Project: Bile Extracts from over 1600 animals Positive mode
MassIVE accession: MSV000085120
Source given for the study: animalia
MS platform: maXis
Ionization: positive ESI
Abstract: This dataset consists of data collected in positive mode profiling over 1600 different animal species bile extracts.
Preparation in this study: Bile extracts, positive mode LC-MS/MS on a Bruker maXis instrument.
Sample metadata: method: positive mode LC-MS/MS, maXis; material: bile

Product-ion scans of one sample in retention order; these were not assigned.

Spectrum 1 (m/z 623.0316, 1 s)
623.032   1.00
540.006   0.97
477.988   0.36
558.017   0.33
475.996   0.25
393.969   0.22
455.985   0.19
413.974   0.15
415.974   0.15
541.015   0.12
331.953   0.12
351.961   0.09
457.980   0.08
289.942   0.07
478.991   0.06
269.933   0.05
287.945   0.05
353.958   0.05
373.970   0.05
557.927   0.04

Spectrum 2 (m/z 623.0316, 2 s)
540.006   1.00
623.032   0.94
477.990   0.43
558.016   0.30
393.968   0.26
475.994   0.23
455.988   0.19
415.969   0.14
413.977   0.14
331.951   0.13
541.010   0.13
351.961   0.09
289.943   0.08
457.981   0.07
395.966   0.05
352.945   0.05
373.959   0.05
333.953   0.05
287.950   0.05
478.988   0.05
204.974   0.04
559.024   0.04

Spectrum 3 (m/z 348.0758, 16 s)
221.016   1.00
280.089   0.28
104.102   0.12
198.973   0.08
222.020   0.07

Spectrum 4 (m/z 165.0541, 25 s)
120.080   1.00
103.053   0.93
121.084   0.11
104.053   0.08
118.067   0.06
106.066   0.05
128.040   0.04

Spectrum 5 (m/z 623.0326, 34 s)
540.007   1.00
623.034   0.88
477.987   0.38
558.014   0.32
475.994   0.24
393.966   0.24
455.986   0.21
413.979   0.20
541.011   0.14
415.971   0.13
331.954   0.09
289.940   0.09
457.981   0.07
539.891   0.06
351.961   0.06
353.960   0.06
329.961   0.05
287.950   0.05
395.968   0.05
269.932   0.05
290.930   0.05
333.954   0.05
414.970   0.05
478.989   0.05
373.961   0.04
292.929   0.04

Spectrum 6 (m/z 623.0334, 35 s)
540.008   1.00
623.032   0.91
477.991   0.42
558.015   0.35
393.970   0.29
475.994   0.26
455.987   0.20
415.974   0.18
413.978   0.17
331.953   0.15
541.007   0.10
289.942   0.09
351.957   0.08
457.987   0.08
287.949   0.08
353.962   0.08
478.987   0.07
269.939   0.06
329.960   0.06
373.966   0.05
311.951   0.05
290.927   0.05
125.989   0.05
248.984   0.05
559.016   0.05
349.966   0.05
274.935   0.05
352.945   0.04

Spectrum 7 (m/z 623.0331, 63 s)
540.006   1.00
623.032   0.93
477.989   0.41
558.016   0.33
393.969   0.21
475.998   0.21
455.988   0.21
413.975   0.18
541.009   0.13
415.972   0.13
331.952   0.12
351.959   0.08
289.943   0.07
329.958   0.07
291.938   0.06
478.973   0.06
457.986   0.05
287.946   0.05
353.953   0.05
290.927   0.05
204.973   0.05
395.968   0.05
373.960   0.04
391.977   0.04
292.924   0.04

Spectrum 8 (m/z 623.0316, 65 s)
540.005   1.00
623.031   0.93
477.989   0.42
558.017   0.33
475.993   0.27
393.972   0.26
455.989   0.21
413.978   0.18
415.971   0.15
331.953   0.13
541.011   0.12
351.961   0.10
289.943   0.09
457.982   0.07
287.948   0.06
291.941   0.05
290.925   0.05
329.957   0.05
353.957   0.05
395.970   0.05
349.964   0.05
478.972   0.05
269.937   0.05
333.944   0.04
373.967   0.04

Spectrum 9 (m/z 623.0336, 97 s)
540.006   1.00
623.031   0.95
477.990   0.43
558.019   0.35
393.971   0.26
475.996   0.23
455.986   0.18
413.977   0.16
415.969   0.14
331.951   0.13
351.959   0.10
541.012   0.09
457.986   0.08
289.943   0.07
373.969   0.06
478.986   0.06
329.959   0.06
291.938   0.05
353.953   0.05
311.947   0.04
290.932   0.04
333.948   0.04
414.969   0.04
269.935   0.04

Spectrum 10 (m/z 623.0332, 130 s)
540.004   1.00
623.032   0.88
558.016   0.36
477.990   0.34
393.969   0.27
455.988   0.24
475.993   0.23
415.971   0.15
413.975   0.14
331.955   0.13
541.013   0.12
351.959   0.09
457.985   0.07
289.941   0.07
125.991   0.06
333.947   0.06
291.941   0.06
478.985   0.05
287.950   0.05
373.957   0.05
559.012   0.05
353.954   0.04
395.965   0.04
269.934   0.04
329.958   0.04
416.957   0.04

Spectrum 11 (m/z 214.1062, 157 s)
185.071   1.00
170.094   0.24
140.049   0.17
186.070   0.14
167.062   0.13
168.068   0.12
137.098   0.06
196.067   0.05
204.077   0.05
211.099   0.05
125.065   0.04

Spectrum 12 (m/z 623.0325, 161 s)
540.005   1.00
623.031   1.00
477.989   0.41
558.016   0.34
475.994   0.28
393.971   0.26
455.989   0.20
413.979   0.19
415.974   0.17
331.952   0.17
541.007   0.13
351.957   0.11
289.944   0.08
457.985   0.08
291.938   0.07
309.953   0.06
559.021   0.06
373.970   0.06
353.953   0.06
395.969   0.05
311.948   0.05
329.952   0.05
247.930   0.05
269.932   0.05
352.941   0.05
290.926   0.05
125.991   0.05
287.949   0.05

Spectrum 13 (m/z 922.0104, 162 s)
922.016   1.00
301.071   0.36
302.065   0.05
789.991   0.04
301.006   0.04
279.093   0.03
226.027   0.02
622.044   0.02
760.969   0.02
227.034   0.02
565.921   0.02
629.054   0.01
225.021   0.01

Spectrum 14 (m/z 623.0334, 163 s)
623.033   1.00
540.005   1.00
477.990   0.43
558.021   0.32
393.969   0.23
455.987   0.22
475.992   0.21
413.977   0.14
415.975   0.14
331.955   0.13
541.010   0.12
351.958   0.08
289.944   0.07
353.957   0.06
395.965   0.06
457.983   0.06
478.986   0.05
329.959   0.05
559.019   0.05
290.929   0.05
287.945   0.05
125.990   0.05
333.954   0.05
274.931   0.04

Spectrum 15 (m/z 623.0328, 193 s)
540.005   1.00
623.032   0.90
477.988   0.39
558.017   0.33
393.971   0.28
475.994   0.25
455.985   0.21
331.953   0.17
413.976   0.16
415.972   0.14
541.003   0.12
351.963   0.11
478.987   0.07
287.945   0.07
289.944   0.07
457.990   0.06
290.928   0.05
353.956   0.05
373.966   0.05
333.949   0.05
125.987   0.05
291.938   0.05
329.953   0.04

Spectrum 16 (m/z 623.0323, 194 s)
540.006   1.00
623.034   0.90
477.990   0.42
558.018   0.33
475.993   0.26
393.970   0.24
455.985   0.22
285.075   0.21
413.976   0.19
415.971   0.14
351.958   0.12
541.007   0.11
331.950   0.10
457.985   0.08
289.942   0.07
395.964   0.07
333.950   0.05
290.925   0.05
416.962   0.05
373.963   0.05
353.950   0.05
269.931   0.05
478.985   0.04
559.022   0.04
411.984   0.04
287.948   0.04

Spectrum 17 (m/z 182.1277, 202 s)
139.071   1.00
124.047   0.67
182.128   0.26
140.080   0.23
126.063   0.20
138.067   0.12
153.080   0.07
98.981   0.06
127.067   0.06
163.040   0.05
122.096   0.05
117.946   0.04
113.965   0.04
96.065   0.04
95.975   0.04
114.131   0.04

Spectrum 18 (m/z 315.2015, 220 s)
209.128   1.00
212.161   0.21
186.147   0.18
126.022   0.15
149.096   0.15
140.107   0.11
166.121   0.11
210.127   0.09
123.073   0.07
138.127   0.07
209.090   0.07
145.102   0.06
213.166   0.06
119.084   0.06
173.135   0.05
255.215   0.05
251.186   0.05
108.048   0.04
174.132   0.04

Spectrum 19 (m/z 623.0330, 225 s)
540.007   1.00
623.031   0.98
558.016   0.38
477.987   0.37
475.993   0.26
393.970   0.23
415.973   0.18
455.985   0.18
413.974   0.13
331.952   0.12
541.007   0.10
351.955   0.07
373.958   0.06
287.952   0.06
353.956   0.06
457.982   0.06
269.939   0.05
478.978   0.05
352.948   0.05
289.944   0.05
125.992   0.05
395.964   0.04

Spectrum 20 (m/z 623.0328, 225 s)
540.005   1.00
623.033   0.90
477.989   0.40
558.017   0.30
475.993   0.26
393.971   0.23
413.975   0.19
455.988   0.18
415.971   0.17
541.009   0.14
331.953   0.11
289.943   0.10
351.954   0.08
290.932   0.08
457.979   0.08
353.956   0.06
291.938   0.06
395.966   0.06
269.938   0.05
391.974   0.05
329.958   0.05
287.949   0.04
204.974   0.04
333.942   0.04
416.966   0.04
125.987   0.04
478.986   0.04

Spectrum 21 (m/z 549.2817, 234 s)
373.246   1.00
184.072   0.59
255.211   0.56
355.226   0.56
161.133   0.43
478.263   0.42
335.237   0.35
356.242   0.34
460.247   0.34
225.158   0.33
227.139   0.32
255.186   0.31
374.258   0.30
267.213   0.29
425.231   0.28
317.228   0.27
208.069   0.26
351.233   0.25
494.265   0.25
534.207   0.25
345.254   0.24
211.147   0.24
535.227   0.24
135.113   0.24
547.323   0.24
427.230   0.23
336.243   0.22
120.081   0.21

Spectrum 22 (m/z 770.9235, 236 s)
496.272   1.00
478.261   0.58
514.281   0.50
497.275   0.32
460.251   0.28
335.236   0.20
479.265   0.16
515.286   0.15
461.253   0.10
498.274   0.09
353.246   0.08
336.239   0.06
480.263   0.05
516.284   0.05

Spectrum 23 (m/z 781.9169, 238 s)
496.273   1.00
536.265   0.95
478.260   0.70
514.283   0.55
537.265   0.35
460.251   0.32
497.276   0.31
335.235   0.26
479.262   0.18
515.286   0.17
411.247   0.15
461.256   0.14
353.243   0.13
532.292   0.10
498.265   0.10
255.207   0.10
538.267   0.08
480.267   0.07
518.258   0.07
462.266   0.07
412.256   0.05
478.170   0.04

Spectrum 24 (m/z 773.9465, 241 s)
462.266   1.00
480.276   0.42
463.269   0.29
498.287   0.28
337.251   0.14
481.279   0.13
516.297   0.11
499.290   0.09
464.267   0.09

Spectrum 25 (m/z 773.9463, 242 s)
462.266   1.00
480.276   0.43
463.269   0.30
498.287   0.29
337.251   0.14
481.280   0.13
516.297   0.11
464.268   0.09
499.291   0.09
338.254   0.04

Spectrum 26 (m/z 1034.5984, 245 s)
462.266   1.00
480.276   0.49
498.287   0.33
463.269   0.32
481.279   0.16
516.297   0.12
337.251   0.12
499.290   0.11
464.267   0.10
1031.592   0.09
1032.596   0.06
482.279   0.05

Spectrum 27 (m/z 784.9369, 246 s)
538.279   1.00
462.266   0.96
480.275   0.38
539.283   0.36
463.270   0.28
498.288   0.22
520.272   0.21
337.249   0.15
481.278   0.12
540.279   0.11
464.267   0.10
502.258   0.10
516.298   0.09
499.290   0.07
413.266   0.07
521.271   0.06
338.251   0.05
484.247   0.05

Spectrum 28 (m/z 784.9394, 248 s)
538.281   1.00
462.265   0.96
480.277   0.41
539.281   0.32
463.267   0.31
498.286   0.24
520.268   0.23
337.251   0.15
481.284   0.13
464.265   0.12
540.282   0.10
413.265   0.09
502.262   0.09
516.295   0.08
521.278   0.06
499.290   0.05
338.254   0.04
484.250   0.04
503.260   0.04

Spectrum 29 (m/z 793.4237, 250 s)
462.267   1.00
480.278   0.30
463.271   0.30
337.247   0.19
498.288   0.17
538.283   0.14
500.214   0.13
464.268   0.11
481.273   0.09
554.253   0.06
499.292   0.05
338.258   0.05
516.295   0.04
560.263   0.04
539.284   0.04

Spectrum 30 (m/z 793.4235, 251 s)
462.266   1.00
480.278   0.37
463.268   0.36
337.252   0.26
498.289   0.18
538.276   0.16
500.213   0.13
481.283   0.08
464.268   0.08
554.246   0.08
539.285   0.06
518.219   0.05
462.161   0.05
482.260   0.05
516.292   0.04
338.257   0.04
501.222   0.04
501.201   0.04

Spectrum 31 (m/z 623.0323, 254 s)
540.006   1.00
623.032   0.95
477.989   0.40
558.018   0.35
393.970   0.26
475.994   0.24
455.989   0.21
415.971   0.15
413.977   0.15
541.011   0.13
331.951   0.13
351.959   0.08
289.943   0.07
457.983   0.06
395.966   0.05
269.937   0.05
353.954   0.05
559.023   0.05
290.926   0.04
287.948   0.04
333.949   0.04
478.982   0.04
291.939   0.04

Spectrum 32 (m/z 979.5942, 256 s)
462.266   1.00
480.276   0.44
463.270   0.30
446.289   0.26
498.287   0.25
464.293   0.17
337.251   0.15
481.280   0.12
428.279   0.11
447.293   0.08
516.298   0.08
499.290   0.07
410.268   0.06
335.235   0.05
465.300   0.04

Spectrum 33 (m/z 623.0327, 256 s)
623.032   1.00
540.006   0.98
477.988   0.41
558.017   0.35
475.992   0.23
393.969   0.21
455.988   0.20
415.971   0.15
413.977   0.15
541.011   0.13
331.955   0.12
351.960   0.09
457.985   0.07
289.944   0.06
291.939   0.05
290.927   0.05
395.969   0.05
373.964   0.05
559.022   0.05
329.958   0.04
287.947   0.04
333.948   0.04

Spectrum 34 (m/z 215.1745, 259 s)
128.141   1.00
154.121   0.45
215.172   0.44
197.166   0.31
129.145   0.14
171.150   0.12
154.157   0.09
198.170   0.09
155.122   0.08
129.070   0.05
126.120   0.05
172.152   0.04
170.095   0.04

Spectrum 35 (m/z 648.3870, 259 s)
184.073   1.00
648.390   0.85
104.104   0.37
554.244   0.11
630.371   0.09
258.108   0.07
555.244   0.07
185.077   0.06
337.251   0.04
462.259   0.04

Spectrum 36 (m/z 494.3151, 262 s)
253.194   1.00
271.205   0.61
335.229   0.55
209.133   0.40
227.143   0.39
211.147   0.34
353.245   0.29
213.165   0.29
199.141   0.28
337.255   0.26
254.199   0.24
462.264   0.24
398.266   0.23
323.235   0.22
107.085   0.20
159.113   0.20
145.100   0.18
317.221   0.18
336.238   0.17
197.131   0.16
126.020   0.16
223.144   0.15
241.162   0.15
105.068   0.15
171.114   0.14
183.117   0.14
147.118   0.14
173.132   0.14

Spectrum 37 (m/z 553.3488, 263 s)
184.072   1.00
536.235   0.40
337.249   0.37
166.053   0.22
319.237   0.20
410.345   0.19
394.278   0.17
518.228   0.15
428.356   0.14
551.348   0.14
536.345   0.13
412.284   0.12
536.284   0.12
104.101   0.11
438.298   0.11
537.240   0.10
502.256   0.09
293.227   0.09
197.074   0.09
411.345   0.09
502.300   0.09
209.134   0.09
145.052   0.08
551.308   0.08
199.146   0.08
338.248   0.08
163.069   0.07
229.156   0.07

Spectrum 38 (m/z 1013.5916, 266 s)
462.265   1.00
480.276   0.91
498.287   0.64
464.280   0.46
442.296   0.35
460.307   0.27
463.270   0.25
337.252   0.22
481.277   0.22
516.296   0.21
496.323   0.19
499.292   0.17
478.315   0.14
482.288   0.13
443.294   0.10
461.309   0.09
465.283   0.07
478.269   0.07
520.268   0.07
497.332   0.06
355.262   0.06
517.299   0.06
518.307   0.06
500.291   0.05
479.320   0.05
514.287   0.04
338.257   0.04
257.225   0.04

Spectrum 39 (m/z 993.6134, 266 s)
464.281   1.00
462.265   0.82
480.277   0.67
442.295   0.40
498.288   0.32
460.304   0.28
337.250   0.20
465.284   0.17
496.324   0.16
482.289   0.16
478.315   0.14
463.268   0.13
443.297   0.12
481.278   0.11
478.262   0.08
461.311   0.08
499.288   0.06
479.311   0.05
355.259   0.05
497.331   0.05
338.253   0.04

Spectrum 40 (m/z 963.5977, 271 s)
464.283   1.00
465.284   0.29
428.278   0.21
482.293   0.17
410.267   0.14
500.305   0.13
335.235   0.10
446.290   0.09
466.286   0.09
429.287   0.08
483.299   0.05
501.309   0.05
339.262   0.04
411.271   0.04

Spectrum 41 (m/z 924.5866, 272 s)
464.280   1.00
922.012   0.57
465.285   0.33
482.294   0.19
923.020   0.11
466.286   0.11
500.302   0.11
339.267   0.05
483.299   0.04

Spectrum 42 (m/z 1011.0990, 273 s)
464.281   1.00
466.305   0.35
430.290   0.27
500.304   0.26
543.316   0.24
482.286   0.21
522.289   0.19
467.317   0.19
412.286   0.18
465.284   0.14
545.314   0.13
501.320   0.11
462.270   0.11
448.304   0.10
516.285   0.10
544.272   0.10
413.292   0.10
510.348   0.09
431.294   0.09
511.360   0.07
544.314   0.07
483.281   0.07
500.246   0.07
498.296   0.07
510.280   0.07
474.329   0.07
449.308   0.06
466.234   0.06

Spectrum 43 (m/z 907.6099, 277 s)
464.282   1.00
354.278   0.43
465.285   0.29
372.288   0.26
482.296   0.16
355.279   0.12
408.309   0.11
500.302   0.11
337.252   0.10
466.285   0.09
373.291   0.08
390.300   0.06
339.265   0.05
483.296   0.04

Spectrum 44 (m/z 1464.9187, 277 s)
466.314   1.00
500.304   0.93
965.618   0.73
966.619   0.44
482.291   0.33
464.282   0.30
467.318   0.28
501.308   0.26
430.293   0.24
999.606   0.24
448.304   0.24
967.617   0.15
1000.610   0.12
502.302   0.10
465.285   0.10
412.281   0.09
483.294   0.09
449.310   0.09
431.297   0.07
1001.607   0.07
965.448   0.06
468.316   0.04

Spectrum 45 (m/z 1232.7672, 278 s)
500.305   1.00
466.314   0.46
464.282   0.44
482.294   0.38
999.602   0.36
501.309   0.35
965.617   0.26
1000.610   0.22
430.295   0.18
966.627   0.16
467.321   0.15
448.307   0.15
465.286   0.13
483.300   0.11
502.300   0.09
1001.602   0.08
412.287   0.08
967.627   0.08
464.222   0.07
449.303   0.05
484.286   0.04

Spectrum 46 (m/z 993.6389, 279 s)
464.282   1.00
494.346   0.54
440.314   0.48
458.326   0.27
476.337   0.26
482.293   0.19
495.349   0.14
500.304   0.14
441.320   0.13
459.329   0.09
522.288   0.09
465.285   0.09
477.342   0.08
337.249   0.06
412.282   0.05

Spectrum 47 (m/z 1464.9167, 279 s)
466.316   1.00
500.305   0.99
965.617   0.82
966.623   0.42
464.281   0.35
482.293   0.32
467.318   0.31
448.306   0.31
999.608   0.28
501.304   0.26
430.294   0.25
967.621   0.17
1000.606   0.16
412.285   0.13
465.284   0.12
483.296   0.09
449.310   0.09
502.307   0.08
1001.611   0.07
468.323   0.05
431.295   0.04
968.617   0.04

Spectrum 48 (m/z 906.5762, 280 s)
464.281   1.00
465.284   0.29
482.291   0.17
500.302   0.14
466.283   0.07
483.295   0.05
339.267   0.04

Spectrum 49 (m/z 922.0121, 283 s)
922.012   1.00
464.282   0.37
368.292   0.15
465.291   0.11
422.334   0.07
386.308   0.07
482.294   0.05
789.993   0.04
369.291   0.04
404.310   0.03
466.281   0.03
423.328   0.03
500.310   0.03
337.248   0.03
387.314   0.02
340.263   0.02
462.237   0.02
339.259   0.02
368.238   0.02
677.995   0.02
565.970   0.02
422.272   0.02
483.298   0.02

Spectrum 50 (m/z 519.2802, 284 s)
464.282   1.00
486.263   0.79
148.004   0.50
504.275   0.43
465.284   0.42
397.269   0.34
502.227   0.22
339.268   0.17
462.267   0.12
215.178   0.11
126.022   0.10
463.270   0.10
337.250   0.10
321.257   0.10
466.284   0.09
208.061   0.07
503.229   0.07
487.262   0.07
211.147   0.06
464.189   0.05
361.248   0.05
340.272   0.05
213.162   0.05
505.272   0.05
482.290   0.05
201.163   0.05
175.144   0.04
135.113   0.04

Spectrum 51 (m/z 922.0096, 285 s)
922.013   1.00
464.281   0.15
465.290   0.05
500.302   0.04
462.265   0.04
466.297   0.02
389.267   0.02
789.969   0.02
482.293   0.02
337.259   0.02
339.254   0.02
677.966   0.02
412.279   0.02
353.240   0.02
522.276   0.01
504.272   0.01
430.272   0.01
368.304   0.01
387.300   0.01
420.269   0.01
437.280   0.01
425.258   0.01
319.239   0.01
153.037   0.01
359.250   0.01
412.248   0.01
440.267   0.01
430.303   0.01
